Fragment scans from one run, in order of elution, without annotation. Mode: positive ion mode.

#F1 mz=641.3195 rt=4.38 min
peak|m/z (Th)|rel. int.
1|516.234|100.0
2|641.318|84.8
3|301.155|37.2
4|429.164|31.1
5|517.233|27.6
6|431.184|14.5
7|430.167|10.7
8|302.159|8.6
9|329.154|8.6
10|518.243|7.6
11|623.318|7.5
12|432.195|7.2
13|257.128|6.3
14|303.171|5.8
15|413.169|4.7
16|269.129|4.5
17|183.137|4.3
18|639.287|4.3
19|89.060|4.2
20|342.699|4.2
21|638.373|4.1
22|498.211|3.9
23|356.192|3.8
24|409.232|3.7
25|328.152|3.7
26|242.112|3.6
27|458.223|3.6
28|303.134|3.4
29|383.157|3.4
30|456.473|3.4
31|624.295|3.3
32|285.152|3.2
33|241.124|3.2
34|517.159|3.2
35|357.172|3.1
36|398.231|3.1

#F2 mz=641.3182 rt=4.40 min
peak|m/z (Th)|rel. int.
1|516.234|100.0
2|641.321|70.5
3|301.154|32.5
4|517.237|29.5
5|429.163|22.0
6|431.182|13.5
7|328.143|10.8
8|518.243|7.5
9|243.149|6.3
10|89.059|6.2
11|302.156|6.0
12|303.134|5.5
13|284.154|4.9
14|133.084|4.4
15|257.123|4.4
16|221.139|4.3
17|244.147|4.1
18|639.372|3.9
19|119.084|3.9
20|430.166|3.9
21|87.042|3.7
22|357.182|3.7
23|367.171|3.7
24|273.154|3.3
25|430.192|3.2
26|304.180|3.1
27|289.156|3.1
28|639.301|3.1

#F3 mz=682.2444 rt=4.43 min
peak|m/z (Th)|rel. int.
1|682.245|100.0
2|526.141|58.0
3|528.141|24.5
4|527.154|13.0
5|323.096|12.4
6|525.137|10.6
7|529.145|10.4
8|527.111|10.2
9|469.120|9.9
10|467.122|9.1
11|393.095|7.9
12|526.058|7.3
13|484.132|7.1
14|452.788|6.6
15|266.154|6.3
16|680.433|6.3
17|389.202|6.1
18|89.059|6.0
19|125.060|5.8
20|678.376|5.7
21|679.639|5.7
22|87.042|5.6
23|453.113|5.6
24|141.098|5.4
25|221.142|5.4
26|658.099|5.4
27|294.184|5.3
28|349.048|5.3
29|371.167|5.3
30|621.003|5.3
31|637.204|5.3
32|661.346|5.3
33|454.216|5.2
34|462.176|5.2
35|526.089|5.0
36|679.920|5.0

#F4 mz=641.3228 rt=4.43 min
peak|m/z (Th)|rel. int.
1|516.234|100.0
2|641.325|76.8
3|301.156|58.3
4|517.227|43.9
5|429.161|26.2
6|431.174|24.7
7|257.128|23.4
8|257.166|20.9
9|343.166|17.2
10|229.144|16.7
11|276.159|14.5
12|321.185|14.2
13|303.127|14.0
14|414.179|13.7
15|189.121|13.2
16|518.240|12.7
17|243.145|12.5
18|263.141|12.2
19|498.226|12.2
20|483.752|11.7
21|291.126|11.5
22|329.123|10.7
23|241.132|10.2
24|414.469|10.0
25|430.167|10.0
26|201.137|9.5
27|338.309|9.2
28|165.079|9.0
29|171.137|9.0
30|228.091|9.0
31|248.042|9.0
32|538.007|9.0
33|384.191|8.7
34|515.280|8.7
35|213.138|8.5
36|380.282|8.5

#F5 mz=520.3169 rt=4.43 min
peak|m/z (Th)|rel. int.
1|447.290|100.0
2|448.293|23.3
3|385.196|22.7
4|398.191|22.7
5|180.124|21.1
6|151.078|20.5
7|128.941|20.0
8|195.093|20.0
9|470.249|20.0
10|153.084|19.5
11|273.241|19.5
12|309.171|18.9
13|189.044|18.4
14|413.298|18.4
15|167.084|17.8
16|340.665|17.8
17|139.115|17.3
18|300.135|17.3
19|316.246|17.3
20|500.355|17.3
21|513.197|17.3
22|119.083|16.8
23|173.098|16.8
24|175.144|16.8
25|471.777|16.8
26|169.133|16.2
27|206.115|15.7
28|242.177|15.7
29|381.221|15.7
30|517.366|15.7
31|518.310|15.7
32|123.078|15.1
33|144.077|15.1
34|185.031|15.1
35|201.163|15.1
36|270.940|15.1

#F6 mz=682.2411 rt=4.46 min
peak|m/z (Th)|rel. int.
1|682.242|100.0
2|526.139|87.5
3|527.145|44.2
4|528.143|39.3
5|323.091|22.2
6|650.228|17.0
7|525.134|16.9
8|545.127|16.5
9|651.231|16.3
10|467.129|16.2
11|530.156|12.6
12|468.125|10.4
13|408.111|8.9
14|652.231|8.7
15|643.308|7.9
16|529.141|7.3
17|89.065|6.9
18|331.132|6.7
19|484.122|6.2
20|79.930|5.9
21|449.197|5.9
22|555.203|5.9
23|222.060|5.7
24|263.109|5.7
25|526.047|5.7
26|531.229|5.7
27|546.282|5.7
28|220.050|5.6
29|290.163|5.6
30|466.107|5.6
31|648.209|5.6
32|666.196|5.6
33|410.112|5.4
34|185.075|5.3
35|608.022|5.3
36|678.748|5.3

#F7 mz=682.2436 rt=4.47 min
peak|m/z (Th)|rel. int.
1|682.245|100.0
2|526.139|45.8
3|527.142|23.7
4|528.146|16.4
5|529.136|12.2
6|651.237|11.8
7|467.121|10.0
8|652.219|9.6
9|468.125|8.7
10|525.128|8.3
11|323.089|8.1
12|470.131|8.0
13|544.133|6.6
14|650.229|5.4
15|262.111|5.3
16|545.117|5.3
17|597.966|5.3
18|287.164|5.2
19|623.055|5.0
20|177.108|4.8
21|353.226|4.8
22|502.043|4.7
23|654.247|4.7
24|546.127|4.6
25|677.058|4.5
26|374.190|4.3
27|415.261|4.2
28|489.969|4.2
29|327.264|4.0
30|473.268|4.0
31|111.114|3.9
32|263.130|3.9
33|679.358|3.9
34|368.208|3.8
35|435.208|3.8
36|466.136|3.8

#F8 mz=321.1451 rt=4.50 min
peak|m/z (Th)|rel. int.
1|321.146|100.0
2|319.189|16.8
3|319.123|11.8
4|319.228|9.6
5|166.081|7.6
6|237.030|6.6
7|155.080|6.3
8|302.120|6.3
9|177.007|5.3
10|174.054|5.2
11|308.183|5.2
12|162.967|5.0
13|157.099|4.8
14|278.890|4.6
15|147.011|4.2
16|190.936|4.2
17|207.143|4.2
18|253.027|4.2
19|270.973|4.2
20|83.011|4.1
21|155.972|3.9
22|233.162|3.9
23|257.133|3.7
24|304.115|3.3
25|319.270|3.3
26|263.036|3.1
27|233.115|2.9
28|257.265|2.9
29|278.213|2.9

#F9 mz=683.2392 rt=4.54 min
peak|m/z (Th)|rel. int.
1|526.139|100.0
2|527.143|49.7
3|683.239|43.0
4|528.133|41.5
5|467.124|34.5
6|651.217|22.5
7|652.227|14.6
8|256.140|13.5
9|681.312|10.7
10|529.133|10.5
11|166.096|10.3
12|408.112|10.1
13|525.128|9.0
14|563.356|8.6
15|466.119|8.1
16|103.035|7.7
17|681.244|7.7
18|113.052|7.5
19|220.094|7.5
20|307.118|7.5
21|454.111|7.5
22|156.074|7.3
23|234.102|7.3
24|249.148|7.3
25|527.323|7.3
26|555.985|7.3
27|469.118|7.1
28|287.141|6.9
29|301.183|6.9
30|150.088|6.6
31|176.065|6.6
32|321.140|6.6
33|373.153|6.6
34|513.814|6.6
35|605.271|6.6
36|650.233|6.6

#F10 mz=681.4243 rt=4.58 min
peak|m/z (Th)|rel. int.
1|526.133|100.0
2|527.142|57.8
3|528.141|44.4
4|467.127|32.5
5|525.131|26.3
6|469.132|24.6
7|650.213|21.8
8|404.196|18.1
9|679.426|17.5
10|653.224|17.0
11|188.066|15.5
12|652.211|13.6
13|679.757|13.1
14|177.114|12.5
15|468.140|12.3
16|408.130|11.4
17|542.136|11.4
18|131.082|11.0
19|529.144|10.6
20|635.190|10.6
21|110.065|10.3
22|301.183|10.3
23|440.258|10.3
24|444.157|9.7
25|497.746|9.7
26|674.090|9.7
27|353.173|9.5
28|470.093|9.3
29|364.073|9.1
30|543.133|9.1
31|101.062|8.6
32|211.152|8.6
33|295.219|8.6
34|508.215|8.6
35|347.086|8.4
36|133.082|8.2

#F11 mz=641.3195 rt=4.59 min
peak|m/z (Th)|rel. int.
1|641.319|100.0
2|516.232|86.6
3|301.154|50.4
4|429.167|35.9
5|517.236|33.4
6|431.182|21.2
7|329.146|8.6
8|243.155|8.0
9|518.253|8.0
10|430.168|8.0
11|302.159|7.1
12|639.297|6.5
13|263.132|5.6
14|328.143|5.1
15|303.132|5.0
16|595.353|5.0
17|432.189|4.8
18|276.154|4.6
19|413.163|4.6
20|260.147|4.6
21|311.075|4.2
22|350.141|4.2
23|442.178|4.1
24|177.113|4.1
25|167.003|4.0
26|166.121|3.8
27|434.165|3.8
28|638.316|3.8
29|485.326|3.7
30|438.349|3.6
31|200.938|3.6
32|519.569|3.6
33|303.165|3.5
34|481.361|3.5
35|590.262|3.5
36|180.105|3.3

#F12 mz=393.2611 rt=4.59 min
peak|m/z (Th)|rel. int.
1|393.263|100.0
2|391.243|20.4
3|391.180|10.2
4|386.292|8.7
5|333.247|8.3
6|193.099|7.9
7|263.128|7.6
8|344.277|6.8
9|377.239|6.8
10|148.063|6.6
11|275.127|6.4
12|382.192|6.4
13|239.097|5.9
14|287.131|5.7
15|217.123|5.5
16|327.105|5.5
17|171.079|5.3
18|229.120|5.1
19|194.989|4.9
20|295.127|4.9
21|331.965|4.9
22|329.206|4.7
23|355.240|4.7
24|381.737|4.7
25|391.349|4.5
26|291.152|4.2
27|333.198|4.0
28|370.918|4.0
29|323.903|3.8
30|373.161|3.8
31|210.039|3.6
32|376.287|3.4

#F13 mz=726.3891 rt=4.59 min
peak|m/z (Th)|rel. int.
1|726.385|100.0
2|723.388|25.6
3|724.458|20.1
4|166.093|19.7
5|344.173|18.4
6|583.270|17.5
7|565.263|16.2
8|708.379|15.9
9|601.293|15.5
10|133.085|14.9
11|361.717|14.9
12|263.705|14.6
13|233.109|14.2
14|468.241|14.2
15|723.478|13.3
16|341.081|12.9
17|283.146|12.6
18|302.151|12.6
19|341.143|12.6
20|570.289|12.6
21|602.306|12.6
22|719.631|12.6
23|409.136|12.3
24|144.077|12.0
25|149.096|12.0
26|243.085|12.0
27|343.162|12.0
28|623.384|12.0
29|632.849|12.0
30|638.664|12.0
31|203.150|11.3
32|716.979|11.3
33|211.100|11.0
34|224.142|11.0
35|318.159|11.0
36|423.110|11.0

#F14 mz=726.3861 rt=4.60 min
peak|m/z (Th)|rel. int.
1|726.389|100.0
2|253.134|15.1
3|249.106|14.2
4|221.135|13.9
5|343.166|13.5
6|723.391|13.5
7|723.319|13.3
8|133.087|12.4
9|540.352|11.0
10|639.313|10.8
11|724.467|10.6
12|362.742|10.3
13|568.296|10.3
14|345.172|9.7
15|416.198|9.7
16|136.084|9.4
17|436.215|9.4
18|177.107|9.2
19|724.844|9.2
20|489.967|9.0
21|538.269|8.5
22|477.220|8.3
23|185.131|8.1
24|208.139|8.1
25|724.016|8.1
26|176.935|7.9
27|499.317|7.9
28|495.258|7.6
29|587.292|7.6
30|704.187|7.6
31|300.130|7.4
32|499.716|7.4
33|667.370|7.4
34|684.356|7.4
35|148.062|7.2
36|461.946|7.2

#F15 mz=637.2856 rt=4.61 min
peak|m/z (Th)|rel. int.
1|301.154|100.0
2|637.294|67.3
3|429.168|53.8
4|516.230|42.2
5|431.176|29.9
6|302.159|27.2
7|635.407|24.2
8|273.159|14.7
9|288.145|14.7
10|285.163|13.3
11|459.272|12.8
12|257.130|11.6
13|517.239|11.6
14|255.217|10.7
15|470.270|10.7
16|285.118|9.7
17|633.273|9.7
18|190.119|9.5
19|252.142|9.2
20|328.139|9.2
21|331.160|9.2
22|407.100|9.2
23|627.877|9.2
24|634.410|9.2
25|269.130|9.0
26|607.299|9.0
27|340.285|8.8
28|347.119|8.8
29|82.074|8.5
30|227.101|8.5
31|353.160|8.5
32|138.098|8.3
33|321.114|8.3
34|413.171|8.3
35|516.156|8.3
36|144.118|8.1

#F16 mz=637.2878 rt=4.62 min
peak|m/z (Th)|rel. int.
1|301.155|100.0
2|637.283|42.0
3|516.234|33.1
4|429.167|25.9
5|431.181|21.6
6|589.291|18.7
7|611.342|14.2
8|285.125|12.7
9|302.156|11.7
10|257.129|11.4
11|413.165|10.7
12|595.360|10.7
13|89.058|10.4
14|496.235|10.2
15|538.317|9.9
16|355.165|9.7
17|346.204|9.5
18|186.118|9.2
19|635.406|9.2
20|557.173|9.0
21|594.756|9.0
22|99.076|8.5
23|102.066|8.5
24|229.141|8.5
25|227.181|8.2
26|377.127|8.2
27|421.314|8.2
28|562.245|8.2
29|239.159|8.0
30|383.181|8.0
31|456.125|8.0
32|457.139|8.0
33|471.297|8.0
34|554.292|8.0
35|199.122|7.7
36|311.127|7.7

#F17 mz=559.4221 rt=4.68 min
peak|m/z (Th)|rel. int.
1|541.391|100.0
2|117.088|93.1
3|233.174|68.1
4|175.137|64.3
5|559.423|53.7
6|543.407|37.2
7|481.206|31.4
8|542.410|30.8
9|542.337|27.7
10|291.217|26.6
11|203.121|22.9
12|521.356|22.9
13|527.824|22.9
14|227.110|22.3
15|420.233|21.3
16|212.153|20.2
17|418.225|20.2
18|177.131|19.1
19|89.059|18.6
20|271.139|18.6
21|190.023|18.1
22|277.068|17.6
23|359.152|17.0
24|135.115|16.5
25|280.262|16.5
26|443.226|16.5
27|186.982|16.0
28|245.177|16.0
29|333.005|16.0
30|528.168|16.0
31|528.261|16.0
32|131.065|15.4
33|215.123|15.4
34|265.896|15.4
35|504.337|15.4
36|510.677|14.9

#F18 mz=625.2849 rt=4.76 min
peak|m/z (Th)|rel. int.
1|622.027|100.0
2|623.032|23.4
3|540.007|10.4
4|393.972|4.6
5|475.994|3.4
6|267.939|3.3
7|477.992|3.2
8|558.018|3.2

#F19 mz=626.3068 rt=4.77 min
peak|m/z (Th)|rel. int.
1|623.034|100.0
2|595.351|53.7
3|624.033|25.7
4|345.180|21.4
5|596.353|18.1
6|470.266|17.9
7|534.173|10.7
8|532.174|9.5
9|346.185|7.7
10|285.160|7.4
11|541.007|7.2
12|245.939|6.8
13|622.037|6.5
14|291.084|6.0
15|591.328|5.9
16|539.995|5.3
17|407.091|5.1
18|536.168|4.7
19|246.916|4.7
20|299.257|4.7
21|166.088|4.6
22|394.978|4.5
23|466.248|4.4
24|344.172|4.3
25|597.362|4.1
26|193.121|3.9
27|429.101|3.9
28|365.097|3.9
29|467.235|3.8
30|212.911|3.8
31|271.142|3.8
32|211.126|3.6
33|352.940|3.6
34|353.952|3.6
35|471.263|3.6
36|292.925|3.5

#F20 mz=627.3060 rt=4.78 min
peak|m/z (Th)|rel. int.
1|595.349|100.0
2|596.347|37.5
3|470.265|33.5
4|345.180|30.3
5|624.029|26.8
6|597.358|17.7
7|299.262|16.7
8|591.323|16.1
9|627.313|15.2
10|532.174|13.7
11|466.229|11.3
12|411.094|9.4
13|409.092|8.3
14|407.090|8.0
15|471.270|7.6
16|346.185|6.9
17|528.142|6.9
18|363.102|6.8
19|199.126|5.7
20|593.321|5.5
21|459.129|5.4
22|583.299|5.4
23|625.313|5.1
24|536.173|4.8
25|299.137|4.6
26|428.097|4.5
27|625.036|4.4
28|344.182|4.2
29|534.167|4.0
30|625.250|4.0
31|532.103|4.0
32|466.141|3.9
33|530.143|3.9
34|197.106|3.8
35|623.025|3.8
36|410.091|3.7

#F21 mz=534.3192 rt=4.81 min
peak|m/z (Th)|rel. int.
1|534.318|100.0
2|362.306|63.8
3|363.309|19.9
4|380.314|7.2
5|531.359|5.0
6|142.084|4.9
7|89.060|4.7
8|231.218|4.6
9|497.318|4.1
10|508.179|4.0
11|532.301|3.9
12|292.313|3.8
13|364.301|3.7
14|304.153|3.6
15|137.013|3.5
16|160.124|3.5
17|262.249|3.5
18|151.146|3.4
19|532.351|3.4
20|532.779|3.4
21|117.074|3.3
22|360.231|3.3
23|168.101|3.2
24|208.140|3.1
25|451.114|3.1
26|532.053|3.1
27|522.827|3.0
28|177.105|2.9
29|143.083|2.8
30|319.202|2.8
31|463.236|2.8
32|497.150|2.8
33|247.147|2.7
34|253.159|2.6
35|444.244|2.6
36|469.157|2.6

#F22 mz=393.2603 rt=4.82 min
peak|m/z (Th)|rel. int.
1|393.259|100.0
2|391.247|11.2
3|279.161|9.8
4|333.240|8.8
5|373.273|7.1
6|177.163|5.6
7|305.132|5.6
8|203.163|5.1
9|274.180|5.1
10|253.137|5.0
11|97.062|4.8
12|255.194|4.8
13|359.261|4.8
14|157.086|4.5
15|137.056|4.3
16|375.242|4.3
17|211.149|4.2
18|235.168|4.2
19|81.059|4.0
20|133.063|4.0
21|149.096|4.0
22|276.195|4.0
23|294.253|4.0
24|160.064|3.7
25|248.171|3.7
26|283.055|3.7
27|373.231|3.7
28|377.121|3.7
29|133.084|3.6
30|239.077|3.6
31|359.135|3.6
32|327.268|3.4
33|348.281|3.4
34|365.192|3.4
35|153.072|3.3
36|245.941|3.3

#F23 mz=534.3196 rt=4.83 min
peak|m/z (Th)|rel. int.
1|534.318|100.0
2|362.307|48.1
3|363.305|15.8
4|142.087|11.1
5|128.071|8.1
6|532.361|7.7
7|532.258|6.8
8|532.300|6.6
9|495.318|5.1
10|149.099|4.8
11|115.071|4.7
12|531.374|4.7
13|178.092|4.5
14|121.079|4.3
15|396.186|4.3
16|471.873|4.3
17|175.147|4.1
18|221.130|4.1
19|373.146|4.1
20|137.961|3.9
21|265.115|3.9
22|161.134|3.8
23|248.110|3.8
24|320.278|3.8
25|364.306|3.8
26|252.053|3.7
27|481.152|3.7
28|497.298|3.7
29|518.140|3.7
30|163.106|3.6
31|302.159|3.6
32|437.691|3.6
33|481.298|3.6
34|522.705|3.6
35|121.066|3.5
36|129.074|3.5

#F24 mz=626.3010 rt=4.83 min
peak|m/z (Th)|rel. int.
1|623.031|100.0
2|595.348|43.9
3|624.035|28.9
4|345.181|20.8
5|470.266|20.4
6|596.354|15.0
7|471.268|14.5
8|591.323|10.7
9|299.137|8.7
10|467.234|7.6
11|534.177|7.4
12|532.182|6.9
13|536.177|6.8
14|409.090|6.7
15|346.187|6.5
16|597.354|6.0
17|246.920|5.8
18|541.013|5.6
19|299.257|5.1
20|407.098|4.9
21|271.139|4.8
22|274.930|4.8
23|622.022|4.3
24|476.996|4.3
25|466.244|3.7
26|607.326|3.6
27|244.926|3.6
28|598.369|3.6
29|285.160|3.5
30|223.123|3.4
31|351.960|3.4
32|592.334|3.4
33|166.090|3.4
34|396.108|3.2
35|273.156|3.1
36|300.260|3.0

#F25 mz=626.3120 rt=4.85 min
peak|m/z (Th)|rel. int.
1|623.033|100.0
2|595.349|34.9
3|470.264|33.0
4|624.036|25.2
5|596.357|23.1
6|345.177|19.8
7|532.182|19.3
8|466.229|15.1
9|591.317|11.7
10|346.180|9.8
11|528.143|8.9
12|541.008|8.8
13|411.087|8.7
14|466.157|8.7
15|467.236|8.1
16|597.358|7.3
17|471.266|6.9
18|622.976|6.8
19|534.175|6.7
20|425.118|6.0
21|622.034|5.8
22|227.925|5.1
23|166.088|5.0
24|478.991|4.9
25|409.088|4.9
26|592.312|4.7
27|245.938|4.6
28|426.113|4.5
29|270.136|4.4
30|248.916|4.0
31|271.143|3.7
32|287.942|3.5
33|407.086|3.5
34|365.084|3.4
35|413.972|3.4
36|537.168|3.4

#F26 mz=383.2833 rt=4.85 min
peak|m/z (Th)|rel. int.
1|171.136|100.0
2|365.251|20.5
3|172.139|13.5
4|109.032|4.8
5|119.085|4.3
6|381.235|4.3
7|163.121|4.1
8|365.799|3.9
9|335.195|3.3

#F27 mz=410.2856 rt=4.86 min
peak|m/z (Th)|rel. int.
1|171.136|100.0
2|410.288|49.8
3|394.295|24.9
4|172.139|8.9
5|118.054|7.9
6|392.272|5.9
7|408.287|5.5
8|293.107|4.9
9|359.047|4.3
10|177.128|4.2
11|367.890|3.9
12|119.082|3.7
13|141.039|3.7
14|142.065|3.7
15|182.100|3.7
16|238.175|3.7
17|258.117|3.7
18|182.125|3.6
19|95.084|3.4
20|120.084|3.4
21|140.044|3.4
22|281.123|3.4
23|346.276|3.4
24|185.131|3.3
25|127.112|3.1
26|229.208|3.1
27|337.190|3.1
28|93.064|3.0
29|271.209|3.0
30|365.724|3.0

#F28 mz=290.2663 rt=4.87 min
peak|m/z (Th)|rel. int.
1|290.268|100.0
2|242.248|22.3
3|228.234|6.3
4|151.097|3.7
5|257.150|3.5
6|272.251|3.5
7|230.953|3.3
8|251.166|3.3
9|118.916|3.0
10|85.066|2.9
11|247.137|2.8
12|192.103|2.7
13|238.123|2.7
14|239.060|2.7
15|270.075|2.7
16|144.105|2.6
17|152.991|2.6
18|202.092|2.4
19|285.031|2.4
20|171.083|2.1
21|174.955|2.1
22|288.248|2.1
23|84.958|2.0
24|133.097|2.0
25|270.241|1.9
26|227.202|1.8
27|243.249|1.8
28|249.187|1.6
29|244.252|1.5
30|273.226|1.5
31|258.132|1.4
32|262.892|1.4

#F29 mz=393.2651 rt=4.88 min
peak|m/z (Th)|rel. int.
1|393.259|100.0
2|333.249|9.1
3|355.258|9.1
4|270.153|7.5
5|391.286|7.2
6|373.269|7.0
7|255.089|4.9
8|299.983|4.6
9|309.247|4.6
10|327.267|4.5
11|373.307|4.5
12|391.221|4.5
13|193.088|4.4
14|316.183|4.4
15|177.158|4.2
16|114.034|4.1
17|337.253|4.1
18|294.250|4.0
19|314.753|4.0
20|118.050|3.9
21|173.093|3.7
22|210.127|3.5
23|200.015|3.4
24|111.078|3.2
25|334.244|3.2
26|131.084|3.1
27|350.312|3.1
28|386.876|3.1
29|258.139|3.0
30|125.054|2.9
31|195.137|2.9
32|227.171|2.9
33|315.266|2.9
34|319.096|2.9
35|319.202|2.9
36|349.004|2.9

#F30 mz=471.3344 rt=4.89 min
peak|m/z (Th)|rel. int.
1|171.137|100.0
2|453.307|17.5
3|172.140|15.0
4|454.306|5.2
5|471.331|4.3
6|89.059|4.2

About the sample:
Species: Homo sapiens
Mass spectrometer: maXis
Study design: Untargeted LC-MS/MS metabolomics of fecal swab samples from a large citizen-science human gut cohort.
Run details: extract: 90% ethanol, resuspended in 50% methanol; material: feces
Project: AmericanGut3K dataset
Tags: Fecal
MassIVE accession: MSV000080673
